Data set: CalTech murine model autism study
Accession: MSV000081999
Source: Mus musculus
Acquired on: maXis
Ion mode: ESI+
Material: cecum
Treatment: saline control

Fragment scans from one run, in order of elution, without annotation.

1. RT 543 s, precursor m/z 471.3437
MAJOR (>50%):
471.344
MODERATE (10-50%):
344.189	469.329
MINOR (<10%):
113.004	154.040	176.149	190.085	191.019	227.191	242.052	242.120	256.133	312.225	321.279	345.187	369.310	409.275	453.259	456.271	457.268	468.362	469.409

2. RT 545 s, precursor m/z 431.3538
MAJOR (>50%):
151.076	169.026
MODERATE (10-50%):
113.000	165.091	187.036
MINOR (<10%):
81.070	95.087	97.100	109.099	123.074	152.076	179.182	191.006	265.256	293.280	429.278	431.352

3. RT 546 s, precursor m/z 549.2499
MAJOR (>50%):
549.252
MODERATE (10-50%):
131.069	433.201	521.255
MINOR (<10%):
132.071	219.174	267.065	270.283	391.192	405.208	419.221	420.228	421.238	434.211	435.216	449.229	461.200	479.247	522.258	533.323	534.337	546.343

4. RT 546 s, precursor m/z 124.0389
MAJOR (>50%):
124.040
MINOR (<10%):
80.048

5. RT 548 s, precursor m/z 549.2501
MAJOR (>50%):
549.250
MODERATE (10-50%):
131.073	521.255
MINOR (<10%):
155.008	219.178	267.065	270.279	391.195	405.206	419.222	420.186	420.228	421.233	422.236	433.203	447.227	461.197	475.206	493.257	494.264	522.259	533.327

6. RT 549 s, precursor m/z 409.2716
MAJOR (>50%):
169.027
MODERATE (10-50%):
113.000	297.282	409.274
MINOR (<10%):
95.086	97.102	109.098	120.067	121.100	135.120	151.016	151.075	191.114	235.243	253.166	256.250	279.266	317.163	339.278	391.347	395.246	407.322

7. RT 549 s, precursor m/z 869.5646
MAJOR (>50%):
169.026	435.289
MODERATE (10-50%):
113.000	187.035	415.323	436.290
MINOR (<10%):
123.116	170.028	191.184	249.258	323.297	409.273	410.271	437.300	457.267	869.571

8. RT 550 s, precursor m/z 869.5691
MAJOR (>50%):
169.026	435.287
MODERATE (10-50%):
113.001	187.037	436.289	437.299
MINOR (<10%):
81.071	97.104	123.116	170.032	247.241	249.256	305.277	409.271	416.335	431.250	439.359	457.262

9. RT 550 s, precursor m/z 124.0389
MAJOR (>50%):
124.039
MODERATE (10-50%):
123.055	124.084
MINOR (<10%):
123.081

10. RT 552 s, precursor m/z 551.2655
MAJOR (>50%):
551.268
MODERATE (10-50%):
219.174	270.278	435.218	548.471	549.472
MINOR (<10%):
131.069	203.143	220.177	267.068	271.298	393.213	423.251	449.200	450.249	463.216	495.278	523.271	524.273	533.318	548.342	549.250

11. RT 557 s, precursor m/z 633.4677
MAJOR (>50%):
633.468
MINOR (<10%):
133.102	149.137	180.097	189.130	271.056	293.216	309.256	324.221	326.122	335.211	486.787	504.395	625.787	630.411	630.445	630.512	631.254	631.311	631.417	631.459	631.537

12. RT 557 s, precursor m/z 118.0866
MAJOR (>50%):
118.086
MINOR (<10%):
76.934

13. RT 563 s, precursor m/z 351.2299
MAJOR (>50%):
351.227
MODERATE (10-50%):
90.054	349.278
MINOR (<10%):
119.928	144.980	162.135	162.987	167.941	185.012	195.088	211.042	241.134	241.188	249.139	272.874	287.183	307.253	308.216	331.314	335.271	335.322	349.214

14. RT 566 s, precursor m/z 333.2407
MAJOR (>50%):
333.241
MODERATE (10-50%):
176.163	326.924
MINOR (<10%):
133.104	135.084	147.115	176.994	180.959	183.072	201.087	201.166	203.183	216.892	235.158	241.195	243.184	311.190	315.230	316.151	322.694	326.697	331.155

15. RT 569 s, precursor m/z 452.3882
MAJOR (>50%):
411.363
MODERATE (10-50%):
147.117	165.092	169.026	177.165	191.178	219.176	393.354	412.365
MINOR (<10%):
109.103	119.085	121.102	123.118	149.133	161.131	201.161	215.181	217.195	229.195	243.210	315.267	329.287

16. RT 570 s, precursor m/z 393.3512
MAJOR (>50%):
393.349
MODERATE (10-50%):
121.100	123.042	133.099	147.116	177.167	189.163	191.176	203.180	217.192	229.195	269.223	283.243	311.266	361.281	391.320
MINOR (<10%):
95.089	109.104	146.098	149.134	173.137	333.236

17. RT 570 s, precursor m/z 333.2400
MAJOR (>50%):
333.242
MINOR (<10%):
121.057	146.988	152.993	167.137	173.134	177.153	196.088	209.018	240.727	245.169	247.986	254.874	259.103	286.119	291.230	293.256	299.018	312.129	312.194	316.019	321.106

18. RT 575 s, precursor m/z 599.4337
MAJOR (>50%):
337.205
MODERATE (10-50%):
319.194	338.209	355.217	599.437
MINOR (<10%):
320.194	339.211

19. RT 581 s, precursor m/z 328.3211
MAJOR (>50%):
328.323
MODERATE (10-50%):
95.085
MINOR (<10%):
81.064	123.118	153.148	163.154	189.037	189.131	192.130	193.129	230.130	234.175	243.151	256.160	267.826	284.252	297.173	304.944	306.191	310.321	311.316	317.713

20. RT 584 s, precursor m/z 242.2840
MAJOR (>50%):
242.282
MINOR (<10%):
91.054	97.102	135.120	149.128	190.966	191.146	220.904

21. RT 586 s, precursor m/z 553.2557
MAJOR (>50%):
553.253
MODERATE (10-50%):
159.101
MINOR (<10%):
83.076	83.091	87.047	165.122	186.121	196.974	199.004	289.143	295.081	353.064	362.256	409.318	457.533	489.729	508.276	515.318	519.332	528.004	537.993	547.340

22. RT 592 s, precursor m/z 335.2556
MAJOR (>50%):
335.253
MINOR (<10%):
173.012	182.996	183.131	189.084	190.931	199.025	199.143	205.144	245.221	250.184	254.304	255.122	266.053	266.169	273.137	282.254	288.157	295.306	308.957	331.263	333.289

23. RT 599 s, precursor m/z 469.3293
MAJOR (>50%):
187.038	427.355	469.327
MODERATE (10-50%):
109.102	189.160	203.181	227.181	229.196	268.165	409.346	410.348	428.364	466.332	467.333
MINOR (<10%):
135.119	145.103	161.131	191.183	217.157	256.211	269.187	409.300

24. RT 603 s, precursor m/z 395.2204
MAJOR (>50%):
189.006	331.179	367.198	372.205
MODERATE (10-50%):
140.982	145.102	158.995	170.996	173.012	174.990	176.988	190.011	191.016	201.002	271.122	313.165	349.190	350.193	369.188	373.188	374.214	390.212

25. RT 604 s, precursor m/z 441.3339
MAJOR (>50%):
165.090	427.354	441.332
MODERATE (10-50%):
85.102	109.102	118.972	139.116	155.013	161.131	191.177	207.175	215.196	254.250	313.203	331.215	353.179	359.248	375.214	422.352	425.316	439.280	439.361

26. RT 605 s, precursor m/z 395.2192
MAJOR (>50%):
174.991	331.176	349.187	367.200	372.202
MODERATE (10-50%):
116.971	132.993	169.021	173.009	176.986	178.999	189.006	191.023	203.017	313.203	332.175	333.170	351.179	354.190	368.206	369.193	390.215

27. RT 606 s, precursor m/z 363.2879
MAJOR (>50%):
363.289
MINOR (<10%):
82.073	90.920	161.131	183.019	203.022	204.994	209.022	217.129	245.099	252.064	282.134	298.246	299.103	322.140	327.270	329.104	335.258	339.153	353.767	360.212	361.276

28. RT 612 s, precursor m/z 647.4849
MAJOR (>50%):
337.236	647.487
MODERATE (10-50%):
333.235	338.240	363.292
MINOR (<10%):
138.057	155.009	211.082	213.129	229.048	252.947	309.017	324.274	339.227	364.285	535.210	627.541	644.464	645.405	645.473

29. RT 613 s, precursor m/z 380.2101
MAJOR (>50%):
357.191
MODERATE (10-50%):
130.999	140.986	143.000	167.018	167.041	176.988	183.034	185.007	189.001	189.173	191.003	199.026	201.026	203.023	209.077	217.045	239.099	251.129	337.164	339.187	340.197

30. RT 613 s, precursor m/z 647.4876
MAJOR (>50%):
337.236	647.489
MODERATE (10-50%):
333.240	338.237	339.221	363.286	645.475
MINOR (<10%):
186.991	197.131	213.123	274.710	321.206	340.248	357.238	360.141	363.207	364.289	365.301	436.952	493.219	603.461	609.451

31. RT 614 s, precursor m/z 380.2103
MAJOR (>50%):
357.193
MODERATE (10-50%):
185.012	189.007	203.021	339.181	358.202	359.183	378.305	380.207
MINOR (<10%):
131.000	169.016	174.990	176.984	177.006	190.007	195.065	199.013	213.042	225.044	253.074	321.312	378.350

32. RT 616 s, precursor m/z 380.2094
MAJOR (>50%):
339.178	357.194
MODERATE (10-50%):
153.022	155.019	171.031	174.989	181.054	185.010	189.005	191.004	203.023	205.018	239.111	338.348	339.224	340.190	341.191	358.190	359.190	360.194	378.302
MINOR (<10%):
143.002

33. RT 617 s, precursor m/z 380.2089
MAJOR (>50%):
189.005	357.193
MODERATE (10-50%):
131.001	167.035	170.997	174.991	181.051	187.007	195.029	203.020	215.013	337.167	339.188	340.184	358.190	359.181
MINOR (<10%):
125.987	144.983	184.985	185.048	202.123	335.155

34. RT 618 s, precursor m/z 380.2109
MAJOR (>50%):
339.183	357.192
MODERATE (10-50%):
145.019	157.018	171.032	174.991	185.010	187.009	189.004	195.068	199.021	209.004	213.042	233.089	321.214	339.214	340.182	341.171	358.194	359.192	360.185	378.297

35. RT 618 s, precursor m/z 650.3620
MAJOR (>50%):
650.359
MODERATE (10-50%):
155.011	213.121	237.027	371.225	467.788	569.337	647.487
MINOR (<10%):
186.078	204.084	231.015	279.033	302.056	355.154	510.478	510.501	525.483	578.840	580.362	646.478	647.440	648.442

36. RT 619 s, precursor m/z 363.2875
MAJOR (>50%):
363.292
MODERATE (10-50%):
265.120	310.025	339.219	340.220	352.768	361.159
MINOR (<10%):
144.065	151.093	179.155	181.118	197.121	204.089	249.155	276.214	286.872	311.121	319.225	341.220	361.108	361.272	361.373

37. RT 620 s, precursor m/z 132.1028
MAJOR (>50%):
86.098	132.102
MODERATE (10-50%):
92.008	112.018	112.045	115.059
MINOR (<10%):
100.015	111.021	115.964	117.960	121.958

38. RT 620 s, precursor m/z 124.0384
MAJOR (>50%):
124.039
MINOR (<10%):
115.964

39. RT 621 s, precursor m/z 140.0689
MAJOR (>50%):
140.069
MODERATE (10-50%):
122.083
MINOR (<10%):
112.910	116.960	118.965	125.043

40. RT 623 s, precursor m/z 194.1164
MAJOR (>50%):
194.118
MODERATE (10-50%):
135.046

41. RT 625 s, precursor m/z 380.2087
MAJOR (>50%):
339.180	357.195
MODERATE (10-50%):
127.114	179.010	181.011	185.013	187.003	188.988	198.989	203.020	203.177	213.038	219.176	241.068	246.951	247.169	338.338	338.936	340.184	353.204	359.178	378.286

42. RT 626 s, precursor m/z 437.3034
MAJOR (>50%):
169.026
MODERATE (10-50%):
113.001
MINOR (<10%):
97.099	111.081	111.120	112.119	115.967	183.036	187.010	187.036	242.250	249.258	270.206	321.076	325.309	348.744	393.859	411.495	435.313

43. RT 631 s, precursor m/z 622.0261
MAJOR (>50%):
622.032
MODERATE (10-50%):
204.082	540.000	619.365	619.483	620.358
MINOR (<10%):
123.996	126.055	135.125	166.133	167.080	168.839	199.147	265.945	269.938	345.242	353.195	373.969	389.359	475.991	556.526	618.477

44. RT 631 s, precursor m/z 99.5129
MAJOR (>50%):
97.010	99.513
MODERATE (10-50%):
90.679	94.527
MINOR (<10%):
89.000	90.504

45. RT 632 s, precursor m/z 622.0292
MAJOR (>50%):
622.024
MODERATE (10-50%):
96.044	126.044	477.991	539.538	618.477	619.360	619.481	620.495
MINOR (<10%):
155.015	243.941	267.245	274.942	347.090	375.164	387.340	443.408	556.535	600.456	618.438	620.361	620.439

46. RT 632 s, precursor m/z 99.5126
MAJOR (>50%):
88.008	97.012	98.007	99.513

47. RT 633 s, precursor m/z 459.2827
MAJOR (>50%):
459.286
MODERATE (10-50%):
149.135	159.122	191.010	457.271
MINOR (<10%):
121.102	134.988	135.119	150.065	165.092	167.071	177.161	253.050	259.253	297.161	301.261	359.262	411.161	440.283	441.326	442.368	457.323

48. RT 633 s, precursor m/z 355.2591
MAJOR (>50%):
355.261
MODERATE (10-50%):
75.026	111.120	205.190	269.205	327.217	331.301	333.822	353.152
MINOR (<10%):
79.014	93.034	103.064	125.091	218.093	229.193	313.302	314.301	315.108	333.313	336.173	349.314	353.229

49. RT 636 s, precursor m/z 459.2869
MAJOR (>50%):
459.283
MODERATE (10-50%):
181.951	190.115	191.006	203.185	278.185	423.366	426.784	436.826	445.255	445.751	457.220	457.285	457.343
MINOR (<10%):
81.069	152.071	209.080	256.217	267.949	330.098	389.140	438.432

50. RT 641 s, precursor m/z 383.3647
MAJOR (>50%):
383.369
MODERATE (10-50%):
109.103	133.101	161.122	162.140	169.029	203.179	217.197	242.852	250.109	287.278	291.100	338.345
MINOR (<10%):
95.086	147.114	148.056	196.945	220.012	233.191	325.820	351.238	364.315

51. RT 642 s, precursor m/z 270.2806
MAJOR (>50%):
270.282
MODERATE (10-50%):
169.047	214.819	237.173	253.223	260.137
MINOR (<10%):
133.974	139.112	169.026	187.028	226.043	246.162	246.954	253.019

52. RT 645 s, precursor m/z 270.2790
MAJOR (>50%):
270.277
MODERATE (10-50%):
268.274
MINOR (<10%):
85.102	97.107	123.113	197.060	206.940	223.093	226.256	235.009	244.906	252.159	252.273	264.931

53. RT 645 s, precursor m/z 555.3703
MAJOR (>50%):
197.081	553.353	555.363
MODERATE (10-50%):
87.047	150.073	175.150	193.048	197.019	221.065	221.114	231.105	318.243	359.298	512.207	528.521	529.007	537.359	538.378	552.380	552.542	553.257	553.847

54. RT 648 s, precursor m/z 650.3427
MAJOR (>50%):
186.078	264.269	366.139	647.490	650.341
MODERATE (10-50%):
155.008	175.137	187.079	204.086	229.052	241.995	248.989	276.002	278.998	279.748	305.270	309.012	367.155	381.047	518.493	647.388	647.445

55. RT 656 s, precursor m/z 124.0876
MAJOR (>50%):
124.086
MODERATE (10-50%):
123.090	124.039
MINOR (<10%):
124.017

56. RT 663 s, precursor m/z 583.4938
MAJOR (>50%):
285.242	299.140
MODERATE (10-50%):
135.119	175.146	179.143	217.199	235.209	253.216	286.132	286.249	300.145	301.155	583.497
MINOR (<10%):
89.017	123.118	125.094	147.117	151.112	161.133	267.229	273.167	299.256

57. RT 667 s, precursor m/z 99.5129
MAJOR (>50%):
88.005	97.010
MODERATE (10-50%):
87.008	88.022	89.003	98.007

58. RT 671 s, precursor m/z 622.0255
MAJOR (>50%):
622.031
MODERATE (10-50%):
87.045	108.086	117.090	175.136	393.966	477.987	481.421	619.363	620.488
MINOR (<10%):
107.090	157.126	164.070	205.094	245.938	348.222	455.999	495.185	618.911	619.268	619.475	619.548

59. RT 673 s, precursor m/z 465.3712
MAJOR (>50%):
465.365
MODERATE (10-50%):
109.094	113.002	149.144	169.026	391.007	413.173	463.316	463.369
MINOR (<10%):
113.112	122.095	138.054	173.132	187.037	202.119	222.067	301.056	303.184	353.754	416.962	432.257	457.994

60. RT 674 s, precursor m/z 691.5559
MAJOR (>50%):
355.264
MODERATE (10-50%):
356.268	373.270
MINOR (<10%):
145.098	159.116	185.130	206.134	223.146	259.171	283.255	313.217	337.254	355.214	361.984	374.281	389.274	637.524	655.527	656.536	657.525	689.463	689.519

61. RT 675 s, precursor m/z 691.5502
MAJOR (>50%):
355.264
MODERATE (10-50%):
161.131	356.268	373.267
MINOR (<10%):
121.101	159.114	181.151	213.163	215.142	239.088	245.152	259.137	282.286	319.238	374.279	506.325	637.516	674.437	685.913	688.544	689.426	689.490

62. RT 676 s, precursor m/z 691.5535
MAJOR (>50%):
355.262
MODERATE (10-50%):
356.265	373.274	374.282
MINOR (<10%):
199.146	213.166	255.120	262.186	264.270	282.275	283.264	313.278	319.240	337.256	341.409	355.202	375.270	422.092	637.517	655.529	656.543	671.563

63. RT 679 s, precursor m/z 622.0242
MAJOR (>50%):
622.031
MODERATE (10-50%):
87.043	109.964	619.370	619.492	620.373
MINOR (<10%):
157.202	166.132	188.074	213.169	227.991	266.285	270.278	284.951	319.744	322.223	331.954	434.208	558.015	601.463	619.162	619.440
